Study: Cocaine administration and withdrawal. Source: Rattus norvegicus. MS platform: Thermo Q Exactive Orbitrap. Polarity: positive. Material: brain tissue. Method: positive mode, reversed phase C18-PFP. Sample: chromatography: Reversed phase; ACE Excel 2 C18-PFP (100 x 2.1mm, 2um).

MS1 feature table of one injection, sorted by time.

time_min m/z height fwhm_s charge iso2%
4.22 479.2 1.4e5 3 - -
4.22 814.0 1.0e5 3 1 -
4.22 878.0 7.6e4 3 - -
4.22 883.2 6.9e4 4 1 -
4.22 887.5 6.1e4 5 - -
4.22 888.4 5.9e4 7 - -
4.22 784.9 5.6e4 2 - -
4.22 473.3 4.7e4 2 - -
4.22 920.4 3.6e4 2 - -
4.22 910.2 3.4e4 5 - -
4.22 824.8 3.3e4 3 - -
4.23 885.4 8.4e4 3 - -
4.23 790.1 6.1e4 3 - -
4.23 480.7 5.4e4 3 - -
4.23 467.8 5.1e4 2 - -
4.23 709.4 4.7e4 3 - -
4.23 462.1 4.4e4 2 - -
4.23 903.6 3.8e4 1 - -
4.23 893.9 3.6e4 5 - -
4.23 875.3 3.5e4 3 - -
4.24 865.5 1.4e5 3 - -
4.24 882.6 7.5e4 3 - -
4.24 287.2 4.4e4 3 - -
4.24 976.2 4.4e4 3 - -
4.24 942.3 4.4e4 4 - -
4.24 968.5 4.0e4 3 1 -
4.24 724.8 3.9e4 3 - -
4.24 880.5 3.7e4 4 - -
4.24 953.4 1.5e5 3 1 -
4.24 945.4 7.7e4 2 1 -
4.24 286.2 7.0e4 3 - -
4.24 926.7 4.6e4 3 1 -
4.24 331.2 3.9e4 3 - -
4.24 784.7 3.8e4 3 - -
4.24 966.9 3.8e4 6 - -
4.24 814.3 3.3e4 2 - -
4.25 953.1 1.2e5 3 - -
4.25 934.7 1.2e5 3 1 -
4.25 954.0 1.1e5 3 1 -
4.25 961.7 8.7e4 3 1 -
4.25 732.1 7.0e4 2 - -
4.25 488.2 6.6e4 1 1 26
4.25 495.3 5.7e4 2 - -
4.25 731.4 5.4e4 2 - -
4.25 294.3 4.8e4 2 - -
4.25 956.7 4.1e4 2 - -
4.25 488.9 3.9e4 3 1 -
4.25 493.4 3.6e4 4 - -
4.26 999.5 1.5e5 3 - -
4.26 482.4 4.5e4 2 - -
4.26 845.9 4.5e4 3 - -
4.26 476.8 3.7e4 2 - -
4.26 841.5 3.3e4 3 - -
4.26 502.6 4.4e4 3 - -
4.26 496.9 4.2e4 3 - -
4.27 510.0 6.8e4 3 - -
4.27 753.5 5.8e4 2 - -
4.27 491.3 5.3e4 3 - -
4.28 503.1 8.0e4 2 1 -
4.28 986.6 3.6e4 6 - -
4.29 914.1 6.0e4 4 1 -
4.29 524.8 8.1e4 3 - -
4.29 511.6 7.1e4 3 - -
4.29 891.1 6.3e4 3 - -
4.29 505.9 4.8e4 3 - -
4.30 96.0 1.4e5 8 - -
4.30 917.0 7.1e4 3 - -
4.30 518.5 6.8e4 2 - -
4.30 775.7 3.8e4 2 - -
4.30 971.8 3.8e4 3 - -
4.31 972.5 6.6e4 3 - -
4.31 966.5 4.8e4 2 - -
4.31 526.4 5.6e4 3 1 -
4.31 977.7 4.9e4 2 - -
4.31 520.5 4.1e4 2 1 -
4.31 979.5 3.4e4 3 - -
4.32 178.0 1.1e5 2 - -
4.32 307.2 1.0e5 2 1 -
4.32 539.4 9.8e4 2 - -
4.32 532.1 7.0e4 2 - -
4.32 533.2 6.8e4 2 - -
4.32 797.6 4.1e4 2 - -
4.32 206.9 3.9e4 17 - -
4.32 117.2 3.8e4 20 - -
4.32 329.3 3.6e4 8 - -
4.32 233.2 3.4e4 10 - -
4.33 183.1 6.9e4 5 - -
4.33 160.4 6.6e4 5 - -
4.33 209.0 4.7e4 19 - -
4.33 324.0 4.5e4 2 - -
4.33 851.6 3.4e4 4 - -
4.34 546.7 7.3e4 2 - -
4.34 554.1 7.0e4 2 - -
4.34 541.0 5.9e4 3 - -
4.34 535.5 5.7e4 2 - -
4.34 547.7 5.5e4 2 - -
4.35 862.7 1.2e5 3 - -
4.35 870.5 3.6e4 3 - -
4.36 863.0 9.9e4 3 1 -
4.36 555.7 7.8e4 2 1 -
